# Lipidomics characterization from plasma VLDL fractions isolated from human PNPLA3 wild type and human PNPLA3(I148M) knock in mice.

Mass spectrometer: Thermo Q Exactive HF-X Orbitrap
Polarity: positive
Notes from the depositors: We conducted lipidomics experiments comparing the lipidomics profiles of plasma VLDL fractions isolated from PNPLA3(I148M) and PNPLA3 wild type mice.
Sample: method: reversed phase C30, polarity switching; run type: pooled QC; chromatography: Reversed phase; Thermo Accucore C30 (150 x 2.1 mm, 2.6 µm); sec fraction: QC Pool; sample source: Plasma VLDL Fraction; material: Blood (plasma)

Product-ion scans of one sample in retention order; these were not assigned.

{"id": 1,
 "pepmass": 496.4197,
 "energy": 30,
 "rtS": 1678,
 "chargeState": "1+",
 "ions": [[69.9147,694],[71.0968,999],[73.8901,689],[116.1270,914],[116.1354,809],[240.0398,880],[386.6945,796]]}

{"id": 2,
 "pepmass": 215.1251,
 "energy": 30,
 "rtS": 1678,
 "ions": [[70.0280,131],[99.0418,140],[215.1251,999]]}

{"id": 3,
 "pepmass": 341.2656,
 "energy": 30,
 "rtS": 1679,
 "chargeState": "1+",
 "ions": [[58.0553,267],[70.9040,289],[95.1166,260],[98.8728,262],[113.9818,287],[123.0324,282],[233.8323,274],[270.0932,303],[319.2900,340],[341.2655,999]]}

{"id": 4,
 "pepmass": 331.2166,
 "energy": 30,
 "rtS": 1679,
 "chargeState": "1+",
 "ions": [[92.0306,103],[111.8705,103],[211.0377,327],[211.0501,999],[308.6685,135],[331.2160,958]]}

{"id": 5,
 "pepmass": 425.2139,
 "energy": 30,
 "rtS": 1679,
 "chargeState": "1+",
 "ions": [[117.9142,750],[175.8642,754],[345.2707,999],[425.2149,915]]}

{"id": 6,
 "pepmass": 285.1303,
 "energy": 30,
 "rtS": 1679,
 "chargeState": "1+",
 "ions": [[147.8314,112],[212.0462,999],[243.0835,237],[285.1304,317]]}

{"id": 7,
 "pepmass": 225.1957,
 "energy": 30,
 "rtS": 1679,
 "ions": [[84.9600,365],[100.1123,365],[201.8982,999],[214.1100,998],[225.1958,958]]}

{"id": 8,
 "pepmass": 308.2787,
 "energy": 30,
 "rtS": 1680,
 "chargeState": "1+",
 "ions": [[50.0211,135],[69.8914,176],[132.0848,156],[194.0486,146],[213.0008,999],[231.2431,154],[235.0107,173],[263.0758,150]]}

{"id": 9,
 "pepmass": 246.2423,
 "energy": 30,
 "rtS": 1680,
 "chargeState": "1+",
 "ions": [[106.0866,45],[140.0100,42],[155.0113,47],[212.2344,382],[246.2423,999]]}

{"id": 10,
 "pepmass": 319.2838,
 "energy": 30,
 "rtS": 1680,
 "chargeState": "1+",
 "ions": [[63.0591,371],[80.9116,433],[89.0600,999],[247.9373,366]]}

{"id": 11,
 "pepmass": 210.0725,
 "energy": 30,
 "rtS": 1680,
 "ions": [[62.0825,207],[86.9561,266],[97.9974,189],[112.9447,189],[115.9555,202],[146.0296,337],[168.0766,999]]}

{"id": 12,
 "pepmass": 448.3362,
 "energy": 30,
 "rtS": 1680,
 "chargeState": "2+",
 "ions": [[76.5952,288],[85.0474,272],[85.1557,282],[93.3750,289],[93.8438,336],[113.0099,310],[131.2368,325],[131.2975,294],[175.6598,338],[214.2993,999],[214.3115,512],[223.5880,339],[260.0658,311],[383.3320,340],[424.7040,307],[528.6791,322]]}

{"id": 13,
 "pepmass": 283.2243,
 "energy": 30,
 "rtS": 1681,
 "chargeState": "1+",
 "ions": [[50.9989,88],[70.0391,87],[89.0602,425],[125.1376,95],[182.1731,85],[211.1944,999],[211.2047,145],[276.8744,113]]}

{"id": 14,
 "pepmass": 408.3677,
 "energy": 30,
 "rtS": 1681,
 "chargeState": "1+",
 "ions": [[51.0372,672],[65.9923,999],[280.2594,959],[309.9636,804],[354.6775,859]]}

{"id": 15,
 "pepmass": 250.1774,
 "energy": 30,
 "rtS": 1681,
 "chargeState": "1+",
 "ions": [[117.1559,127],[183.8499,164],[184.9756,141],[212.1236,999],[238.1824,147],[250.1771,193]]}

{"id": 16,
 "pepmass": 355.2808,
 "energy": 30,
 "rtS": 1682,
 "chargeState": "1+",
 "ions": [[73.0475,236],[93.8900,236],[99.0644,205],[100.9741,254],[103.9457,205],[126.9111,207],[139.9062,245],[190.2268,253],[234.7988,229],[277.7215,226],[277.8159,194],[355.2809,999]]}

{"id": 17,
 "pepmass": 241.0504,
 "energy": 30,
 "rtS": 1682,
 "ions": [[75.1105,530],[198.8507,511],[201.9907,477],[213.0010,558],[215.8601,486],[222.8084,485],[233.9746,570],[234.0939,604],[239.0539,516],[241.0502,999]]}

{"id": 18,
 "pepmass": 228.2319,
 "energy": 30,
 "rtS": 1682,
 "ions": [[108.9179,164],[109.1015,155],[125.9857,135],[146.0381,753],[149.0596,150],[210.7870,126],[212.7621,999],[212.7740,142],[215.0147,131],[228.2319,744]]}

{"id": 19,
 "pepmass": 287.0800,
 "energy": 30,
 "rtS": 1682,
 "ions": [[53.8966,166],[104.0880,159],[177.0672,999],[216.8905,189]]}

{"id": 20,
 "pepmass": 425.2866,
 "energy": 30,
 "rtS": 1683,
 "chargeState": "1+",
 "ions": [[57.0809,86],[60.9640,74],[89.0600,100],[130.0704,91],[132.9584,82],[299.8383,99],[320.7679,84],[348.2962,81],[398.3600,96],[425.2860,999]]}

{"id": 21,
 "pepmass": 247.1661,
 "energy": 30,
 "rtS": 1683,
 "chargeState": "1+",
 "ions": [[88.9843,60],[124.0868,999],[135.0147,75],[161.8526,64]]}

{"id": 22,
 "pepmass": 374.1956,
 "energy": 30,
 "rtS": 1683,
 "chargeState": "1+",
 "ions": [[60.8260,293],[67.8404,288],[68.3968,283],[72.7096,246],[84.1092,324],[84.5875,246],[170.7851,279],[214.2970,829],[214.3100,999],[222.9708,280],[302.5494,318]]}

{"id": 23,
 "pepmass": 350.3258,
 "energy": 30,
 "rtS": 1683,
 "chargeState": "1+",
 "ions": [[85.0534,379],[89.0600,999],[105.9167,348],[239.1631,393],[245.1960,421]]}

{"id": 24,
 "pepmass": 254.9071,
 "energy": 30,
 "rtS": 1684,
 "ions": [[59.9181,94],[83.9836,96],[107.1279,101],[121.9662,135],[123.9640,156],[128.8643,99],[143.0443,81],[187.9010,226],[201.2512,86],[210.0359,999],[210.0484,443],[210.0548,187],[229.2119,98],[231.8908,85]]}

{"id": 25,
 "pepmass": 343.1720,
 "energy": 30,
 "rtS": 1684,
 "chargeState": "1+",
 "ions": [[61.8849,195],[71.9264,204],[82.0805,187],[105.0336,323],[122.0383,209],[161.8781,202],[163.0749,999],[173.1333,185],[203.1144,204],[215.9867,224],[257.7538,177]]}

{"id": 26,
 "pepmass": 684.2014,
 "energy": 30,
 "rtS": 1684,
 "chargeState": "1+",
 "ions": [[71.0834,705],[124.0343,807],[144.0377,813],[359.0270,999],[384.2801,891],[528.7775,878]]}

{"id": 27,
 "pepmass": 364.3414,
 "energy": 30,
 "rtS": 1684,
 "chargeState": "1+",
 "ions": [[66.9390,176],[156.9966,221],[179.0764,191],[212.2450,999],[212.2576,565],[316.3659,206]]}

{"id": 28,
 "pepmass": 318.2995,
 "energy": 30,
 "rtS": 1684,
 "ions": [[51.4480,260],[55.1897,267],[57.1395,250],[76.6728,299],[88.1745,305],[89.1368,231],[120.2830,257],[135.0473,319],[163.5158,270],[177.5045,280],[202.4455,271],[214.2990,917],[214.3109,563],[284.8162,270],[318.2996,999]]}

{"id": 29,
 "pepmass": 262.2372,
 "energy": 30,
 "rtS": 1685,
 "ions": [[72.8953,313],[90.9768,578],[214.2170,374],[248.2150,380],[262.2374,999]]}

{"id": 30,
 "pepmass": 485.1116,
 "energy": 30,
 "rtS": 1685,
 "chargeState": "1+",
 "ions": [[52.0719,114],[89.0601,96],[110.8484,95],[151.9554,96],[161.8963,126],[173.1840,125],[210.1479,161],[210.1564,999],[210.1695,624],[300.8474,110],[480.9778,117],[485.1069,175]]}

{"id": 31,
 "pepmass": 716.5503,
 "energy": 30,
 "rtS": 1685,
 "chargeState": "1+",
 "ions": [[61.0304,94],[89.0600,309],[91.0937,109],[101.8594,98],[192.8453,92],[196.9292,91],[205.8964,106],[210.9572,120],[210.9802,359],[210.9923,999],[240.0563,102],[266.3314,101],[344.7875,88],[357.0741,98],[434.0768,107],[436.5234,106],[438.7459,107],[444.0912,123],[612.8062,104],[639.3700,107],[703.8433,96]]}

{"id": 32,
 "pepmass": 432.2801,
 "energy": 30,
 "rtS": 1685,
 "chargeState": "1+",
 "ions": [[52.9165,144],[52.9179,154],[58.0094,206],[89.0601,462],[133.0855,184],[140.9517,180],[153.9032,199],[157.8625,153],[213.7551,283],[213.7646,999]]}

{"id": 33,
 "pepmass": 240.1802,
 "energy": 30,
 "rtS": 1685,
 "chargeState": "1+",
 "ions": [[50.0600,602],[66.0734,578],[87.8998,611],[89.0599,999],[138.8513,577],[171.8917,659]]}

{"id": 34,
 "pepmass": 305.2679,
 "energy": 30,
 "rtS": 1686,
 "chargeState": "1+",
 "ions": [[55.0216,687],[56.8957,620],[60.8902,539],[89.0600,999],[99.0404,552],[162.9586,546],[301.7200,586]]}

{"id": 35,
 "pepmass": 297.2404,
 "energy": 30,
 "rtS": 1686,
 "ions": [[100.0759,999],[209.1571,750],[240.1224,712],[257.8146,849]]}

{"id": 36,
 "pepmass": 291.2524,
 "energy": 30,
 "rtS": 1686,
 "ions": [[89.0601,999],[92.1112,380],[112.1394,499],[114.9723,397],[194.8124,400],[195.9959,407]]}

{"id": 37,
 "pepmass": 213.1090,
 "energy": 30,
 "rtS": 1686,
 "ions": [[60.9949,513],[88.0759,810],[94.8703,610],[126.9769,543],[146.8839,513],[149.0023,552],[161.9249,574],[173.1213,614],[184.8363,607],[213.1107,999]]}

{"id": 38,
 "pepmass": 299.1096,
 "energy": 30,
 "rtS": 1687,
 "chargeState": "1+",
 "ions": [[76.8746,173],[214.2428,280],[214.2525,999],[280.3160,229]]}

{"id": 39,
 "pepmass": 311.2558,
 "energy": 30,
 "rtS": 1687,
 "ions": [[58.0267,928],[95.9635,798],[101.0176,894],[156.1777,936],[160.0004,886],[183.9629,940],[295.6865,999]]}

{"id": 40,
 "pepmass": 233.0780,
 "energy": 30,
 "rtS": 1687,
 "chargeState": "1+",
 "ions": [[89.9414,152],[151.8696,167],[187.0812,159],[223.7557,161],[233.0781,999]]}

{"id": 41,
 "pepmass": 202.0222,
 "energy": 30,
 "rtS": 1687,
 "ions": [[86.0967,101],[115.9816,101],[178.8635,103],[179.0062,999],[202.0224,255]]}

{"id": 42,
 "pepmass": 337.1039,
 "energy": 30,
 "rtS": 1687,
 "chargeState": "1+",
 "ions": [[61.9919,116],[92.9609,89],[94.9432,91],[140.0920,95],[161.9279,113],[171.9379,109],[187.1051,97],[231.2014,97],[237.2660,86],[337.1039,999]]}

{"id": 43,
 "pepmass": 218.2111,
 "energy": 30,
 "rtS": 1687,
 "ions": [[134.9973,89],[201.1112,100],[209.7793,107],[213.7797,207],[213.7922,383],[218.2108,999]]}

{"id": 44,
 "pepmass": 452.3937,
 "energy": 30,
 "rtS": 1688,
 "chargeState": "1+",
 "ions": [[59.0917,179],[73.8764,182],[82.1185,165],[89.0602,493],[214.1375,999],[408.3815,195],[437.7694,195],[448.1990,203]]}

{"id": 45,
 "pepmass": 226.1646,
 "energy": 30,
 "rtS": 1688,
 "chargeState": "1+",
 "ions": [[84.9603,323],[108.1223,304],[109.0404,335],[143.9586,342],[143.9968,762],[161.9694,822],[162.0071,682],[195.1217,437],[214.0770,999]]}

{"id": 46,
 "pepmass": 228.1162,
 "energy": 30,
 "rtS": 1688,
 "ions": [[76.0555,150],[132.1456,134],[146.0380,999],[175.1481,214],[210.0947,171],[225.2220,169]]}

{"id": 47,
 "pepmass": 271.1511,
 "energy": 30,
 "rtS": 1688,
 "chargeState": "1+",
 "ions": [[61.9733,152],[116.1174,146],[138.0387,148],[157.0441,176],[175.9782,172],[232.0625,132],[237.7766,160],[271.1513,999]]}

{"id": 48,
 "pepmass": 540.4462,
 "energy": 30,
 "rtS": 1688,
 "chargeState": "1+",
 "ions": [[60.9742,384],[89.0600,999],[114.8454,445],[132.1320,438],[133.0856,496],[151.9550,377],[184.0838,411],[218.1164,477],[240.7371,408],[330.2537,382],[419.2866,429],[537.7592,480]]}

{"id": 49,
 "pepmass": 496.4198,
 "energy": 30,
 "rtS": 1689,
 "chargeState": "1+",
 "ions": [[72.8891,456],[89.0601,999],[92.8869,431],[109.9635,434],[145.1229,442],[191.1003,401],[204.1538,464],[221.0585,429],[237.2596,419],[240.9153,500],[269.2534,508],[320.7336,422]]}

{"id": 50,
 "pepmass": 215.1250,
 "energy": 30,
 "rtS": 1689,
 "ions": [[63.1030,113],[66.5198,97],[69.7252,87],[71.8348,95],[127.4075,84],[215.1250,999]]}

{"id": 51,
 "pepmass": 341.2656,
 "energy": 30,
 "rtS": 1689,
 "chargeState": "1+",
 "ions": [[160.1799,133],[212.8243,148],[212.8348,999],[341.2650,770]]}

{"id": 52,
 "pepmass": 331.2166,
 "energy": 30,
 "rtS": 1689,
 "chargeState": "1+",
 "ions": [[94.9269,100],[115.8671,99],[136.8691,88],[151.8390,123],[161.9093,112],[331.2159,999]]}

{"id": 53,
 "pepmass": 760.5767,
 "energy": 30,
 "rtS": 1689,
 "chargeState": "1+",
 "ions": [[61.9564,319],[64.0812,303],[87.0448,327],[89.0601,999],[112.9665,259],[120.0524,272],[133.0860,829],[177.9677,267],[217.2392,275],[218.2120,278],[247.8574,331],[275.0007,351],[275.0178,292],[289.0983,362],[291.7987,291],[396.7579,350],[478.3629,273],[478.9580,334],[507.2009,323],[653.6763,340]]}

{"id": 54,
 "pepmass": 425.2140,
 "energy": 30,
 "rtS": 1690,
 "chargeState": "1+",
 "ions": [[57.9764,103],[161.9246,112],[190.0058,119],[212.0500,999],[229.9179,115],[231.0151,113],[232.2474,115],[237.2655,114],[243.0597,114],[374.2974,131],[400.6737,138]]}

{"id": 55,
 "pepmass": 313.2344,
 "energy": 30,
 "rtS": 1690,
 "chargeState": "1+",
 "ions": [[91.0546,416],[125.8880,280],[147.9684,337],[313.2341,999]]}

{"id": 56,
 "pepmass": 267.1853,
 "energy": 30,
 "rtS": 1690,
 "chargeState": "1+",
 "ions": [[93.8658,214],[98.9845,329],[140.9456,215],[161.9976,261],[167.9695,214],[183.0915,652],[185.9036,510],[210.1136,215],[242.2382,224],[267.1842,999]]}

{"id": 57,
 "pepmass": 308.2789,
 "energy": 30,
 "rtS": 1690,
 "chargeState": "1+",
 "ions": [[74.0572,195],[89.0601,282],[193.2376,211],[213.0015,999],[213.0144,391]]}

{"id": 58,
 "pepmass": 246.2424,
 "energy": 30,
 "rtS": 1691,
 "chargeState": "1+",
 "ions": [[63.9628,39],[63.9903,38],[88.9455,40],[212.0534,43],[213.1528,297],[246.2421,999]]}

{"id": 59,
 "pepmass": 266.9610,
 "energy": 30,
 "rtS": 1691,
 "ions": [[66.9762,385],[111.8869,393],[120.1423,482],[124.1059,432],[142.8916,472],[161.9977,557],[183.0914,999],[185.9033,448],[261.8846,419]]}

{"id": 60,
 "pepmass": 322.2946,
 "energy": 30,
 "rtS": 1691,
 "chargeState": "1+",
 "ions": [[89.0601,231],[91.8837,96],[99.0070,102],[132.9734,109],[158.9434,100],[204.0810,99],[208.7718,113],[211.1915,999],[211.2040,188],[260.2672,111],[267.7775,119]]}

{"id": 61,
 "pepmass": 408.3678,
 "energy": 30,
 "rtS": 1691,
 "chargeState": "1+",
 "ions": [[61.9514,160],[89.0600,141],[89.9818,129],[93.8951,132],[141.0396,153],[212.2404,999],[257.2430,170],[261.7432,158],[336.6959,148]]}

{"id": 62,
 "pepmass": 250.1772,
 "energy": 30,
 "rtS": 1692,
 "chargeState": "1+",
 "ions": [[174.0413,121],[181.1381,115],[211.2396,999],[211.2531,180],[250.1783,155]]}

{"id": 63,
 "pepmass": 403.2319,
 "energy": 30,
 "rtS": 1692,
 "ions": [[50.9817,761],[190.9754,901],[227.2449,999],[244.1842,922],[252.0771,856]]}
